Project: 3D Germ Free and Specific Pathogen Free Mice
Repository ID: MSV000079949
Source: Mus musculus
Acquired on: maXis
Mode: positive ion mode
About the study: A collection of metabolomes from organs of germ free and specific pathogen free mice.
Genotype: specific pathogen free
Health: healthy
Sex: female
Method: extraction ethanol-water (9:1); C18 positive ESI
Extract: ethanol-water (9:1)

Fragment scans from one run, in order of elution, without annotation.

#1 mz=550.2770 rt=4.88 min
over 70% at m/z 184.0743.
10 to 30% at m/z 93.0710, 105.0393, 113.0927, 120.0892, 140.0756, 145.0645, 145.1029, 149.0928, 150.0945, 155.0146, 158.0688, 184.1042, 204.9839, 252.1235, 258.1084, 275.0910, 281.1776, 283.1543, 334.0673, 338.1599, 341.0209, 345.2111, 353.0033, 376.2522, 424.0238, 428.7277, 439.1293.

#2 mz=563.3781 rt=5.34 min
over 70% at m/z 563.3752.
10 to 30% at m/z 184.0643, 322.9634.
up to 10% at m/z 84.9198, 171.1184, 202.1138, 218.0761, 228.9825, 266.0017, 280.9842, 281.0675, 295.0680, 317.1065, 317.9425, 321.3971, 342.1561, 346.0685, 365.2495, 381.1973, 399.2077, 407.0984, 407.4875, 412.0103, 430.0128, 460.2809, 465.2584, 505.3091, 516.9754.

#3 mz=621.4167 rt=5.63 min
over 70% at m/z 621.4219.
10 to 30% at m/z 87.1007, 184.0731, 254.0559, 347.1160, 356.1514, 433.1516, 534.0274.
up to 10% at m/z 46.9889, 107.9646, 142.9345, 164.9186, 165.0087, 171.1264, 177.0167, 204.8844, 222.0453, 234.8767, 283.1010, 285.2203, 326.1329, 363.0913, 371.9666, 375.1825, 482.2053, 506.2304, 519.0800, 563.2418.

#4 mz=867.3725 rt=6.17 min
over 70% at m/z 453.1674.
30 to 70% at m/z 454.1702.
10 to 30% at m/z 455.1620.
up to 10% at m/z 119.0891, 184.0720, 222.1042, 243.1768, 245.2395, 309.2405, 387.7097, 421.1057, 431.2621, 437.1873, 445.0847, 449.9290, 453.2300, 456.1868, 457.1511, 457.2658, 457.3211, 804.4733.

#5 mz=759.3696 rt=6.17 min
over 70% at m/z 437.1932.
10 to 30% at m/z 184.0751, 438.1997.
up to 10% at m/z 104.1083, 125.0604, 175.1040, 312.1311, 351.1825, 407.2423, 565.9755.

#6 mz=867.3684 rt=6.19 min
over 70% at m/z 453.1661.
30 to 70% at m/z 454.1689.
10 to 30% at m/z 455.1593.
up to 10% at m/z 187.1544, 285.1843, 301.2835, 437.1919, 453.1006, 457.2492.

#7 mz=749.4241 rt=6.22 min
over 70% at m/z 437.1926.
30 to 70% at m/z 438.1942.
10 to 30% at m/z 184.0715.
up to 10% at m/z 219.2165, 281.1407, 319.2126, 335.2150, 351.2536, 353.2160, 371.1999, 375.2398, 387.1075, 387.1974, 392.2440, 401.2715, 405.1073, 407.2547, 413.9128, 429.3204, 437.2534, 440.1920, 479.0105, 564.2937, 571.3705, 573.1490, 574.7634, 635.0059, 635.3015.

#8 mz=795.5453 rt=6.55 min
over 70% at m/z 795.5414.
30 to 70% at m/z 184.0737.
10 to 30% at m/z 113.9825, 155.0149, 199.0988, 219.1036, 234.1829, 243.0320, 247.2585, 304.2109, 339.1812, 341.2345, 368.2310, 384.2157, 387.2297, 391.2384, 397.1974, 407.2425, 417.2570, 423.2702, 427.2152, 429.2242, 437.2119, 441.2572, 503.1663, 506.2534, 564.2997, 653.1298.

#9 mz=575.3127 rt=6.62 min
over 70% at m/z 313.2731.
10 to 30% at m/z 155.0126, 314.2763.
up to 10% at m/z 98.9815, 173.0214, 184.0727, 335.0742, 393.2387, 402.2973, 556.2960.

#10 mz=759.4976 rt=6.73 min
over 70% at m/z 184.0750, 391.2443.
30 to 70% at m/z 392.2500.
10 to 30% at m/z 99.1311, 133.1547, 180.0605, 185.0790, 227.0705, 237.2222, 313.2722, 318.2685, 335.3476, 371.2079, 389.2289, 390.9816, 393.2437, 413.2270, 418.3005, 502.7343, 673.3528, 685.3262.
up to 10% at m/z 110.1192, 279.0882, 375.1785, 379.2245, 405.2517, 439.2378, 442.2634.

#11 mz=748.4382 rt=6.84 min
over 70% at m/z 184.0726.
10 to 30% at m/z 104.1063, 185.0802, 387.2137, 748.4319.
up to 10% at m/z 124.9984, 145.0695, 222.0869, 286.2167, 307.1195, 358.2025, 395.1514, 399.3154, 409.2555, 409.9756, 429.7000, 507.3628, 516.3438, 544.3314, 559.7986, 607.4071, 611.3770, 634.7213, 687.5089, 714.0981, 731.4396, 744.3938, 746.4310.

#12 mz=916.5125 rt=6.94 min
over 70% at m/z 184.0741.
10 to 30% at m/z 544.3347, 882.5107.
up to 10% at m/z 84.9711, 104.1228, 133.1042, 144.0893, 175.1595, 183.0414, 185.0755, 339.3013, 341.1089, 443.4679, 533.2601, 545.3349, 549.3542, 563.3970, 578.3481, 589.3087, 604.3776, 682.3525, 692.4034, 774.4547, 886.4625, 898.5082, 898.5964, 902.5333, 916.5109.

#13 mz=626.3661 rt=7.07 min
over 70% at m/z 184.0736.
30 to 70% at m/z 313.2721, 435.3098.
10 to 30% at m/z 81.0360, 123.0465, 124.9985, 129.0533, 192.9563, 194.7969, 211.0734, 227.1004, 240.1057, 242.3039, 243.2880, 282.2820, 284.2794, 314.2741, 331.1862, 349.2301, 353.6871, 359.2266, 415.2852, 436.3140, 437.3166, 439.3211, 481.3456, 483.3364, 624.3763.

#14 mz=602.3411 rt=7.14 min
over 70% at m/z 341.3035.
30 to 70% at m/z 419.2722, 543.2690.
10 to 30% at m/z 82.0357, 98.9890, 109.0661, 110.1107, 125.0027, 125.0960, 129.0600, 175.1068, 184.0745, 184.0975, 192.0983, 225.0498, 285.2787, 289.1800, 308.2941, 341.3584, 342.3103, 366.1007, 418.2797, 419.1624, 425.2729, 462.3419, 544.2746, 560.2728, 581.1047.

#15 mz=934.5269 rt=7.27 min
over 70% at m/z 184.0736.
10 to 30% at m/z 623.3165, 916.5173, 932.5107, 934.5303.
up to 10% at m/z 151.9435, 156.0134, 185.0775, 223.1719, 296.1202, 313.3052, 340.2853, 342.3064, 424.2115, 469.3099, 480.1985, 524.3780, 580.3666, 600.1912, 616.3680, 624.3134, 632.3432, 645.2922, 716.1644, 817.3796, 833.4962, 916.5763, 932.5858.

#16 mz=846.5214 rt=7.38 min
over 70% at m/z 184.0733.
10 to 30% at m/z 313.2707, 315.1587, 661.6082, 844.5250.
up to 10% at m/z 81.9187, 125.0008, 131.0525, 154.0877, 159.0886, 184.1104, 228.1167, 301.0596, 337.2754, 339.2857, 341.3148, 383.2253, 479.3581, 481.2270, 487.3557, 522.7356, 531.3240, 583.3777, 644.4221, 668.6041, 814.5233, 826.4850, 842.6517.

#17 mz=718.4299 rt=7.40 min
over 70% at m/z 184.0732.
10 to 30% at m/z 185.0772, 373.2407, 374.2405, 397.2359, 718.4224.
up to 10% at m/z 109.1035, 125.0071, 163.0761, 174.8070, 195.1270, 221.0775, 241.0983, 326.7805, 337.0822, 341.3460, 342.3055, 347.2187, 348.2238, 350.2260, 365.1960, 366.2186, 375.2492, 383.2451, 395.2925, 420.6573, 526.2779, 538.2797.

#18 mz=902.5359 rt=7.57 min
over 70% at m/z 184.0742.
10 to 30% at m/z 185.0788, 850.5031, 902.5379.
up to 10% at m/z 86.0963, 103.0260, 117.0761, 124.9974, 245.1217, 251.1335, 303.0432, 339.2927, 397.2523, 427.2228, 433.1929, 453.2755, 579.2620, 616.3411, 627.5447, 646.4072, 648.3835, 649.4248, 680.4123, 683.4698, 723.3621, 792.4712, 886.5223, 900.5374.

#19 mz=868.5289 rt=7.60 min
over 70% at m/z 184.0735.
10 to 30% at m/z 868.5217.
up to 10% at m/z 79.0584, 86.0962, 142.9511, 149.0540, 184.1220, 186.0796, 207.9934, 220.0533, 278.1724, 372.1966, 439.3293, 443.0956, 502.3600, 509.3344, 515.3817, 527.3552, 554.3511, 685.4786, 687.6520, 695.4799, 811.4656, 840.4906, 852.5297, 854.5514, 864.5685, 866.4749.

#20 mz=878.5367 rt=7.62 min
over 70% at m/z 184.0738.
10 to 30% at m/z 125.0006, 313.2756, 496.3416, 878.5377.
up to 10% at m/z 93.0714, 139.1479, 184.1540, 185.0762, 186.0770, 203.1298, 215.1390, 340.3020, 465.2588, 468.2780, 500.3306, 517.3786, 559.0416, 595.3833, 650.4019, 760.4954, 761.4366, 771.0956, 858.5237, 862.5155, 875.4598, 876.4806, 876.6099.

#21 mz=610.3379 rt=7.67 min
over 70% at m/z 184.0724.
30 to 70% at m/z 425.3256.
10 to 30% at m/z 159.0686, 426.3301, 435.3094, 608.3847.
up to 10% at m/z 85.0261, 109.1078, 110.1025, 124.9974, 139.1432, 155.0593, 163.0154, 163.9355, 167.1889, 268.2762, 336.2000, 347.2160, 347.2568, 348.2391, 354.2940, 357.2252, 376.3231, 427.3503, 467.3389, 471.3198, 606.3883, 607.4371.

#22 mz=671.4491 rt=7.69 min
over 70% at m/z 347.2199.
30 to 70% at m/z 348.2214.
10 to 30% at m/z 184.0747.
up to 10% at m/z 176.0632, 211.1024, 238.9061, 282.2888, 349.2266, 533.3984, 631.3052.

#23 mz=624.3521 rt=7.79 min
over 70% at m/z 184.0725.
30 to 70% at m/z 439.3432.
10 to 30% at m/z 95.0802, 173.0774, 185.0785, 341.2973, 354.2924, 440.3400, 441.3475, 480.3770, 524.3730, 621.4339, 622.0289, 622.4044.
up to 10% at m/z 104.0817, 113.0608, 139.0093, 154.0877, 174.0823, 199.0925, 237.1268, 267.2592, 358.0928, 439.4014, 459.2998, 481.3524, 496.3445, 522.3676.

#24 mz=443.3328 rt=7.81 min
over 70% at m/z 443.3325.
30 to 70% at m/z 184.0729.
10 to 30% at m/z 103.0622, 124.9996, 128.0638, 129.0600, 136.0721, 147.0488, 163.1498, 165.0494, 176.0788, 204.0911, 213.0446, 217.0147, 235.0836, 272.1971, 276.1502, 329.0360, 329.2091, 341.2336, 347.2564, 386.1850.
up to 10% at m/z 135.1184, 148.0364, 261.0708, 301.1288, 330.2848, 380.2197.

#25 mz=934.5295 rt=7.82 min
over 70% at m/z 184.0727.
10 to 30% at m/z 63.8845, 159.0825, 184.0983, 186.0740, 222.0941, 232.0788, 243.2112, 283.1073, 341.3120, 385.2597, 421.2284, 423.3362, 497.3509, 506.0063, 530.2300, 576.5328, 582.0300, 590.3802, 596.3312, 611.3220, 622.3874, 744.4444, 835.4493, 864.4946, 872.4558, 876.4857, 880.4299.

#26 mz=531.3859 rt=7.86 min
over 70% at m/z 531.3843.
10 to 30% at m/z 143.0200, 154.9404, 158.9998, 192.1122, 265.1433, 327.1963, 341.2118, 353.1751, 364.0766, 365.1318, 391.2252, 439.2418, 470.3361, 487.9315, 516.2349.
up to 10% at m/z 164.9244, 171.0483, 180.1458, 184.0676, 325.2180, 328.9713, 332.0467, 337.1445, 343.2159, 475.2678, 491.3096, 529.3519.

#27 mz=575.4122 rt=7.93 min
over 70% at m/z 575.4127.
10 to 30% at m/z 57.8958, 171.1290, 264.8555, 324.8814.
up to 10% at m/z 115.0098, 127.0851, 135.0077, 171.0614, 184.0704, 227.1755, 249.1279, 253.9230, 283.2516, 293.1933, 297.2851, 309.0840, 313.2778, 356.9586, 378.2654, 378.8649, 399.1406, 406.2490, 445.3500, 460.2046, 517.1753, 529.2746, 559.3237.

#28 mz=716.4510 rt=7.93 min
over 70% at m/z 184.0735.
10 to 30% at m/z 713.4874, 716.4453.
up to 10% at m/z 80.9466, 164.9296, 183.1815, 185.0806, 206.0470, 216.1140, 274.0932, 276.1209, 305.2031, 311.1177, 339.2102, 341.2966, 347.2552, 348.1873, 355.2930, 384.2232, 392.3194, 448.2198, 464.1405, 506.2306, 573.4507, 578.4970, 579.3627, 662.4162, 714.4439.

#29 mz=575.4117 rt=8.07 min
over 70% at m/z 575.4106.
10 to 30% at m/z 109.0993, 132.9964, 143.0080, 163.1421, 173.0741, 184.0755, 197.1174, 207.0952, 216.1283, 271.0635, 317.1595, 323.0097, 372.0774, 377.2602, 377.2988, 403.0055, 409.9106, 437.2648, 461.4029, 487.3342, 535.2402, 558.6649, 559.3510, 568.5135, 573.3489.
up to 10% at m/z 339.2865, 392.2912.

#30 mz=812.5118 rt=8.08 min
over 70% at m/z 184.0731.
10 to 30% at m/z 157.1229, 167.0872, 223.1543, 339.3013, 350.1777, 378.2841, 412.2280, 523.2725, 650.3807, 653.4712, 655.4990, 672.4992, 696.4127, 771.4921, 794.5137, 810.4778, 812.5037.
up to 10% at m/z 52.0022, 104.1041, 143.0844, 144.8515, 183.1194, 263.1271, 313.2703, 557.3876, 611.5333, 795.5378.

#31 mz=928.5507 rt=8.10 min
over 70% at m/z 184.0748.
10 to 30% at m/z 140.0695, 185.0724, 341.3061, 347.2010, 888.5126, 928.5472.
up to 10% at m/z 87.0989, 125.0007, 135.0840, 243.1402, 282.2789, 286.9941, 407.2031, 411.2525, 461.3482, 544.1908, 586.2828, 598.0469, 626.3008, 653.4575, 679.3478, 799.4650, 826.5113, 829.6575, 868.4921, 898.4890, 912.5280.

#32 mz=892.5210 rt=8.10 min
over 70% at m/z 184.0740.
10 to 30% at m/z 341.3010, 537.3931, 890.5823, 892.5281.
up to 10% at m/z 86.0945, 185.0761, 257.1865, 339.2931, 342.3091, 347.1828, 354.2933, 377.2644, 380.3172, 456.3535, 460.4861, 463.7679, 538.3969, 637.4737, 743.7756, 754.5103, 831.4583, 833.4657, 862.4865, 888.4592, 888.5685, 889.6091, 890.5333.

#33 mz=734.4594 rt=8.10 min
over 70% at m/z 377.2667.
30 to 70% at m/z 184.0722, 378.2724.
10 to 30% at m/z 379.2236.
up to 10% at m/z 89.0596, 157.1605, 177.0855, 184.0246, 185.0753, 186.0824, 187.1116, 194.9552, 241.1111, 247.0239, 313.2778, 335.2531, 341.1852, 359.2607, 379.2787, 383.2691, 494.2754, 496.3680, 507.3628, 587.3373, 620.4592, 634.4993, 636.4803, 637.0773.

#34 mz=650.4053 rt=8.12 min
over 70% at m/z 184.0740.
10 to 30% at m/z 185.0745, 647.3449.
up to 10% at m/z 124.9994, 136.0653, 186.0708, 194.0127, 207.2415, 214.0035, 294.2153, 320.9664, 341.1791, 347.1978, 348.2007, 357.2328, 377.2610, 384.1396, 407.1028, 478.7458, 648.3596, 648.4278, 650.4013.

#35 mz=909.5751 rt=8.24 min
over 70% at m/z 184.0741.
30 to 70% at m/z 909.5731.
10 to 30% at m/z 342.3129, 551.3693, 623.4100, 701.4361, 855.5798, 905.6932, 907.5439.
up to 10% at m/z 86.0944, 185.0816, 206.9067, 271.9876, 341.3124, 395.2303, 409.2593, 477.3620, 578.3629, 652.4058, 695.2914, 723.3653, 794.3414, 794.4647, 810.3888, 854.5532, 868.3573, 888.5615, 897.5534.

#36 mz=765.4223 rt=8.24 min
over 70% at m/z 184.0735, 505.3857.
30 to 70% at m/z 331.2164, 341.3101.
10 to 30% at m/z 123.0789, 123.1253, 141.1340, 165.0916, 177.1251, 183.0981, 185.0763, 197.1205, 208.1466, 217.1906, 223.1367, 239.1273, 270.1711, 313.2777, 335.1656, 405.3398, 456.2768, 501.3404, 506.3868, 578.3916, 641.3942, 705.3810, 720.3318, 763.4167.

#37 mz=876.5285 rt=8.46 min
over 70% at m/z 184.0737.
10 to 30% at m/z 185.0749, 693.4546, 874.5864, 876.5383.
up to 10% at m/z 57.0699, 98.9847, 233.1069, 321.2476, 341.3078, 343.3155, 450.2335, 479.4069, 527.1864, 553.3314, 687.6333, 691.4644, 692.4702, 707.4997, 719.4517, 817.4620, 818.4592, 819.4824, 855.5794, 856.5512, 856.5916, 872.5116, 873.5494.

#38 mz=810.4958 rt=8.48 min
over 70% at m/z 184.0742.
10 to 30% at m/z 185.0755, 669.4676, 671.4990.
up to 10% at m/z 131.0961, 133.0700, 144.0752, 175.1098, 222.1284, 225.2621, 297.1653, 339.2894, 375.2251, 395.3057, 424.3792, 477.3551, 485.3711, 584.1815, 636.4833, 651.4578, 653.4806, 654.4783, 655.4962, 670.4780, 700.2172, 776.4984, 794.5345, 810.5050.

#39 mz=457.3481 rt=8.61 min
over 70% at m/z 457.3488.
10 to 30% at m/z 81.0736, 146.9814, 149.1341, 153.1221, 168.0896, 174.9071, 175.1464, 184.0715, 184.0999, 211.0243, 227.2322, 241.0090, 332.3002, 354.2293, 356.1700, 401.3434, 411.2821.
up to 10% at m/z 177.1303, 191.0776, 227.1992, 252.1866, 268.7744, 339.2867, 380.0765, 399.3348, 427.3212, 441.3231.

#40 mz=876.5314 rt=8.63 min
over 70% at m/z 184.0735.
10 to 30% at m/z 519.2590, 693.4662, 817.4628, 818.4582, 819.4713, 874.5088, 874.5455, 874.5830, 876.5328.
up to 10% at m/z 98.9875, 104.1223, 185.0780, 268.1779, 337.2027, 339.2898, 574.3148, 594.3683, 688.6385, 689.6300, 694.4769, 695.4909, 816.4442, 821.5176, 856.5552, 872.5328, 872.5764, 873.5500.

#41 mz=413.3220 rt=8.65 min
over 70% at m/z 413.3212.
10 to 30% at m/z 56.9993, 81.0718, 101.0621, 111.0829, 124.9983, 149.1292, 164.1466, 185.8111, 213.1723, 272.1742, 302.0921.
up to 10% at m/z 86.0944, 150.1018, 183.0468, 184.0703, 187.1521, 191.0089, 223.0920, 233.8175, 255.0484, 292.2338, 348.3315, 351.3170, 355.3038, 367.2771, 375.8678.

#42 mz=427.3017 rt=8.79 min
over 70% at m/z 427.3007.
30 to 70% at m/z 184.0727.
10 to 30% at m/z 93.0675, 166.0571, 311.2856, 320.3109, 367.0637, 425.2935.
up to 10% at m/z 181.0272, 186.0659, 229.0546, 229.8344, 247.1485, 269.0644, 324.8308, 337.2064, 338.2183, 376.0258, 425.1582, 425.3556.

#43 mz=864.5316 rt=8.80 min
over 70% at m/z 184.0728.
10 to 30% at m/z 86.1017, 341.3034, 712.4089.
up to 10% at m/z 125.0029, 147.9372, 185.0532, 185.0758, 188.1051, 223.1157, 229.0847, 320.2576, 321.1404, 342.3027, 382.2263, 395.2971, 439.3274, 545.3774, 546.3927, 571.3853, 592.3138, 703.4726, 804.4627, 828.5311, 847.5217, 860.5496, 860.6123, 862.5513.

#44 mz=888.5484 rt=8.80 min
over 70% at m/z 184.0746.
10 to 30% at m/z 117.0566, 138.9579, 184.0189, 184.1064, 185.0740, 186.0740, 222.1103, 241.1540, 265.2532, 319.2765, 402.2955, 417.0558, 564.1473, 608.3913, 611.4596, 625.4445, 625.5240, 626.3894, 629.4877, 690.3932, 717.4648, 748.5311, 805.8503, 885.4801, 885.5316, 886.5303, 886.5731.

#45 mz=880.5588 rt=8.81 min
over 70% at m/z 184.0742.
10 to 30% at m/z 85.0279, 132.0856, 185.0778, 646.4068, 661.5411, 877.5150, 878.5530.
up to 10% at m/z 88.0420, 104.1083, 179.0749, 186.0807, 189.0962, 198.1094, 217.1248, 342.3266, 344.2258, 373.6899, 431.2422, 599.3889, 610.4332, 623.4183, 697.6676, 700.6392, 752.4417, 840.4330, 878.5111, 878.5748.

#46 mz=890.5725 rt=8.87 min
over 70% at m/z 184.0730.
10 to 30% at m/z 68.0839, 87.0488, 161.1023, 183.9598, 184.0407, 184.1162, 185.0771, 205.0266, 219.1313, 249.1121, 261.0485, 275.1801, 289.0958, 293.2884, 341.3035, 390.1802, 422.2003, 451.1703, 507.3580, 588.4648, 628.4434, 629.2589, 636.8963, 694.4738, 716.4689, 746.4589, 890.5852.

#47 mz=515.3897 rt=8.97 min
over 70% at m/z 515.3889.
10 to 30% at m/z 137.1361, 143.0142, 150.9333, 166.0852, 197.1201.
up to 10% at m/z 115.0714, 184.0755, 208.8898, 217.1200, 255.1720, 256.2623, 281.2873, 283.2677, 285.1914, 287.0239, 299.0076, 301.2080, 307.1328, 310.8367, 311.1557, 339.2754, 347.1006, 462.6974, 471.4182, 479.3191, 513.3344, 513.5100.

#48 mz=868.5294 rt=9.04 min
over 70% at m/z 184.0728.
10 to 30% at m/z 185.0793, 750.4326, 812.5523, 852.5245, 866.5790.
up to 10% at m/z 184.1190, 186.0819, 193.1575, 208.0014, 374.1697, 425.3217, 437.3392, 479.3493, 496.3357, 509.4142, 586.3727, 625.3568, 627.5583, 667.4576, 684.5497, 710.4145, 809.4514, 812.3291, 813.5398, 817.3623, 864.5377, 868.5298.

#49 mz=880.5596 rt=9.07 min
over 70% at m/z 184.0752.
10 to 30% at m/z 145.1220, 175.1305, 203.0049, 227.0853, 252.1361, 256.8802, 305.9602, 339.2880, 369.2072, 399.2155, 411.0544, 437.1444, 453.3372, 479.2194, 505.4475, 524.3737, 543.2829, 613.3192, 695.5004, 791.5754, 819.4816, 821.4932, 823.5060, 857.2393, 878.5590, 878.7851, 880.5692.

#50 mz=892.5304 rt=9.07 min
over 70% at m/z 184.0737.
10 to 30% at m/z 156.1452, 197.1538, 213.1288, 239.2439, 313.2668, 343.3299, 387.3735, 395.3129, 437.1818, 465.3311, 513.3482, 591.3854, 597.2928, 615.4924, 627.4048, 630.4757, 644.9780, 681.1793, 709.4673, 709.6041, 719.6270, 750.4850, 783.5424, 790.5858, 829.5304, 837.4615, 889.5641.

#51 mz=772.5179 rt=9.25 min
over 70% at m/z 184.0734.
10 to 30% at m/z 91.0592, 195.0024, 280.2087, 314.2744, 343.3157, 359.1930, 420.0957, 491.3686, 493.3756, 597.4861, 613.4782, 633.4966, 770.5357.
up to 10% at m/z 85.0995, 117.1472, 124.9940, 211.0939, 217.1586, 241.1998, 284.8094, 313.2791, 314.1969, 447.2945, 573.3450, 632.4924, 678.3092, 769.4876.
